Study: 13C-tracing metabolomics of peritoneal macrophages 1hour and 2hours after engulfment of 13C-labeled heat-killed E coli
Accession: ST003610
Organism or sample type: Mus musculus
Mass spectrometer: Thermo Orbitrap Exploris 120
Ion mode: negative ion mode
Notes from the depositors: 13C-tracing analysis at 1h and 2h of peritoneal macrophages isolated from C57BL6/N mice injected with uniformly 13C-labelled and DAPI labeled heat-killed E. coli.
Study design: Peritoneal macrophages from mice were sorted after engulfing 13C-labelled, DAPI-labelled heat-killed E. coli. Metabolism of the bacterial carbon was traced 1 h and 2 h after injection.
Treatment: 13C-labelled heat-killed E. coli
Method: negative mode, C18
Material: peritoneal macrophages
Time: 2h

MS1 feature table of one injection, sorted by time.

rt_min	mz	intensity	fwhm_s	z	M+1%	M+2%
0.54	174.956	8.9e4	2	-	-	-
0.54	282.935	8.0e4	1	-	-	-
0.54	517.001	7.4e4	1	-	-	-
0.54	580.046	7.3e4	1	-	-	-
0.54	303.012	6.2e4	2	-	-	-
0.54	251.913	5.9e4	1	-	-	-
0.55	284.911	4.3e5	2	-	-	-
0.55	358.948	2.4e5	1	-	-	-
0.55	328.937	1.9e5	1	-	-	-
0.55	289.033	1.6e5	3	-	-	-
0.55	269.916	1.1e5	1	-	-	-
0.55	461.082	1.0e5	2	-	-	-
0.55	519.052	8.9e4	1	-	-	-
0.55	313.531	8.2e4	2	-	-	-
0.55	327.010	6.8e4	1	-	-	-
0.55	286.927	5.6e4	1	-	-	-
0.55	426.022	2.7e5	3	1	13	-
0.55	354.984	2.6e5	2	-	-	-
0.55	356.990	2.2e5	2	-	-	-
0.55	429.020	1.7e5	2	-	-	-
0.55	399.010	9.7e4	2	-	-	-
0.55	319.566	7.8e4	1	-	-	-
0.55	164.957	7.0e4	1	-	-	-
0.55	415.005	6.2e4	3	-	-	-
0.55	489.042	5.4e4	1	-	-	-
0.56	444.980	3.9e5	2	-	-	-
0.56	266.958	3.2e5	2	-	-	-
0.56	251.989	1.8e5	1	-	-	-
0.56	542.957	1.2e5	1	-	-	-
0.56	326.979	1.1e5	2	-	-	-
0.56	628.070	9.6e4	2	-	-	-
0.56	442.979	9.5e4	1	-	-	-
0.56	152.886	7.9e4	4	-	-	-
0.56	378.981	7.4e4	2	-	-	-
0.56	189.989	5.9e4	2	-	-	-
0.56	316.981	5.6e4	2	-	-	-
0.56	590.091	5.2e4	3	-	-	-
0.56	445.053	4.1e5	2	1	13	-
0.56	216.928	3.5e5	2	-	-	-
0.56	314.905	3.1e5	1	-	-	-
0.56	233.078	2.9e5	2	-	-	-
0.56	282.963	2.7e5	2	-	-	-
0.56	244.023	2.7e5	2	-	-	-
0.56	75.009	2.3e5	5	-	-	-
0.56	412.882	2.1e5	1	-	-	-
0.56	230.007	2.1e5	2	-	-	-
0.56	154.869	1.8e5	4	-	-	-
0.56	420.022	1.8e5	1	-	-	-
0.56	364.945	1.5e5	1	-	-	-
0.56	266.005	1.4e5	2	-	-	-
0.56	333.059	1.3e5	3	-	-	-
0.56	446.975	1.3e5	2	-	-	-
0.56	198.918	1.2e5	3	-	-	-
0.56	204.004	9.3e4	2	-	-	-
0.56	186.990	8.7e4	2	-	-	-
0.56	239.034	8.3e4	1	-	-	-
0.56	478.087	7.9e4	2	-	-	-
0.56	180.900	7.3e4	3	-	-	-
0.56	333.042	6.9e4	2	-	-	-
0.56	178.941	5.5e4	2	-	-	-
0.56	199.805	4.9e5	2	-	-	-
0.56	154.928	4.0e5	3	-	-	-
0.56	197.895	3.6e5	2	1	11	-
0.56	640.140	3.4e5	1	-	-	-
0.56	267.072	3.2e5	1	-	-	-
0.56	147.030	2.5e5	2	-	-	-
0.56	170.833	2.4e5	2	-	-	-
0.56	326.989	2.2e5	2	-	-	-
0.56	420.996	2.2e5	1	-	-	-
0.56	164.839	2.2e5	1	-	-	-
0.56	178.884	1.9e5	2	-	-	-
0.56	102.056	1.8e5	2	-	-	-
0.56	88.040	1.7e5	2	-	-	-
0.56	389.060	1.6e5	2	-	-	-
0.56	157.863	1.6e5	4	-	-	-
0.56	111.009	1.6e5	4	-	-	-
0.56	158.925	1.4e5	2	-	-	-
0.56	185.989	1.3e5	2	-	-	-
0.56	136.044	1.3e5	2	-	-	-
0.56	98.967	1.2e5	4	-	-	-
0.56	172.830	1.1e5	2	-	-	-
0.56	151.874	1.0e5	1	-	-	-
0.56	215.869	9.7e4	2	-	-	-
0.56	253.050	8.7e4	1	-	-	-
0.56	511.247	7.8e4	1	-	-	-
0.56	431.036	6.6e4	1	-	-	-
0.56	178.858	6.2e4	2	-	-	-
0.57	308.099	5.2e5	1	-	-	-
0.57	237.989	4.9e5	2	-	-	-
0.57	185.013	4.6e5	1	-	-	-
0.57	211.001	4.2e5	2	-	-	-
0.57	165.040	3.6e5	2	-	-	-
0.57	171.006	3.5e5	2	-	-	-
0.57	98.974	2.4e5	2	-	-	-
0.57	129.019	2.2e5	2	-	-	-
0.57	163.840	2.1e5	2	-	-	-
0.57	206.870	1.7e5	2	-	-	-
0.57	105.019	1.7e5	1	-	-	-
0.57	193.035	1.3e5	1	-	-	-
0.57	144.870	1.3e5	1	-	-	-
0.57	493.027	1.3e5	2	-	-	-
0.57	342.060	1.2e5	1	-	-	-
0.57	179.892	1.2e5	2	-	-	-
0.57	188.866	1.2e5	2	-	-	-
0.57	208.867	1.2e5	2	-	-	-
0.57	360.070	1.1e5	1	-	-	-
0.57	72.993	1.1e5	2	-	-	-
0.57	379.972	1.1e5	1	-	-	-
0.57	259.808	1.0e5	2	-	-	-
0.57	212.999	1.0e5	2	-	-	-
0.57	151.063	9.9e4	2	-	-	-
0.57	667.092	9.0e4	1	-	-	-
0.57	192.959	8.9e4	3	-	-	-
0.57	149.056	8.9e4	2	-	-	-
0.57	177.860	8.2e4	3	-	-	-
0.57	332.059	7.3e4	2	-	-	-
0.57	217.083	7.1e4	2	-	-	-
0.57	110.985	7.0e4	1	-	-	-
0.57	131.035	5.5e4	1	-	-	-
0.57	99.020	5.2e4	4	-	-	-
0.57	87.009	5.6e5	2	-	-	-
0.57	80.917	4.6e5	4	-	-	-
0.57	162.842	4.0e5	1	-	-	-
0.57	218.035	3.8e5	1	-	-	-
0.57	164.836	3.7e5	2	-	-	-
0.57	172.989	3.3e5	1	-	-	-
0.57	71.014	2.9e5	1	-	-	-
0.57	142.999	2.8e5	1	-	-	-
0.57	94.925	2.7e5	2	-	-	-
0.57	137.892	2.7e5	3	-	-	-
0.57	280.036	2.4e5	2	-	-	-
0.57	348.037	2.1e5	1	-	-	-
0.57	220.032	2.0e5	1	-	-	-
0.57	210.983	1.9e5	2	-	-	-
0.57	357.073	1.9e5	1	-	-	-
0.57	156.925	1.7e5	2	-	-	-
0.57	422.954	1.7e5	2	-	-	-
0.57	146.867	1.7e5	1	-	-	-
0.57	85.029	1.6e5	2	-	-	-
0.57	99.009	1.6e5	2	-	-	-
0.57	244.988	1.5e5	2	-	-	-
0.57	207.015	1.4e5	2	-	-	-
0.57	80.975	1.4e5	1	-	-	-
0.57	175.989	1.3e5	1	-	-	-
0.57	199.001	1.3e5	2	-	-	-
0.57	249.881	1.2e5	1	-	-	-
0.57	124.991	1.1e5	1	-	-	-
0.57	113.024	1.1e5	2	-	-	-
0.57	219.978	1.0e5	1	-	-	-
0.57	377.086	9.6e4	1	-	-	-
0.57	257.811	9.0e4	2	-	-	-
0.57	259.971	8.6e4	2	-	-	-
0.57	248.880	8.1e4	2	-	-	-
0.57	198.893	8.1e4	2	-	-	-
0.57	158.847	7.9e4	1	-	-	-
0.57	337.078	7.9e4	1	-	-	-
0.57	281.031	7.7e4	1	-	-	-
0.57	138.890	7.6e4	3	-	-	-
0.57	252.877	7.4e4	2	-	-	-
0.57	87.045	7.3e4	2	-	-	-
0.57	127.004	7.1e4	1	-	-	-
0.57	509.022	7.0e4	2	-	-	-
0.57	178.943	6.8e4	2	-	-	-
0.57	290.088	6.6e4	1	-	-	-
0.57	210.931	6.1e4	3	-	-	-
0.57	160.062	5.7e4	3	-	-	-
0.57	542.994	5.5e4	2	-	-	-
0.57	114.020	5.4e4	6	-	-	-
0.57	203.067	5.4e4	2	-	-	-
0.58	159.965	4.3e5	1	-	-	-
0.58	120.032	3.4e5	28	-	-	-
0.58	446.965	2.5e5	1	-	-	-
0.58	338.067	2.0e5	1	-	-	-
0.58	246.882	1.9e5	1	-	-	-
0.58	252.881	1.9e5	2	-	-	-
0.58	228.064	1.8e5	2	-	-	-
0.58	68.014	1.7e5	11	-	-	-
0.58	250.880	1.7e5	1	-	-	-
0.58	460.028	1.5e5	2	-	-	-
0.58	478.058	1.4e5	2	-	-	-
0.58	111.020	1.3e5	2	-	-	-
0.58	152.002	1.2e5	1	-	-	-
0.58	212.023	1.1e5	1	-	-	-
0.58	147.959	9.1e4	20	-	-	-
0.58	109.041	6.5e4	8	-	-	-
0.58	72.009	5.8e4	3	-	-	-
0.58	189.040	3.8e5	1	-	-	-
0.58	328.059	3.5e5	2	-	-	-
0.58	150.890	2.3e5	4	-	-	-
0.58	492.070	2.1e5	1	-	-	-
0.58	302.055	1.8e5	1	-	-	-
0.58	272.089	1.7e5	1	-	-	-
0.58	654.124	1.7e5	1	-	-	-
0.58	307.074	1.5e5	2	-	-	-
0.58	476.074	1.4e5	1	1	41	-
0.58	426.035	1.4e5	2	-	-	-
0.58	404.044	1.2e5	1	-	-	-
0.58	406.002	1.1e5	2	-	-	-
0.58	404.998	8.2e4	3	-	-	-
0.58	466.999	7.2e4	1	-	-	-
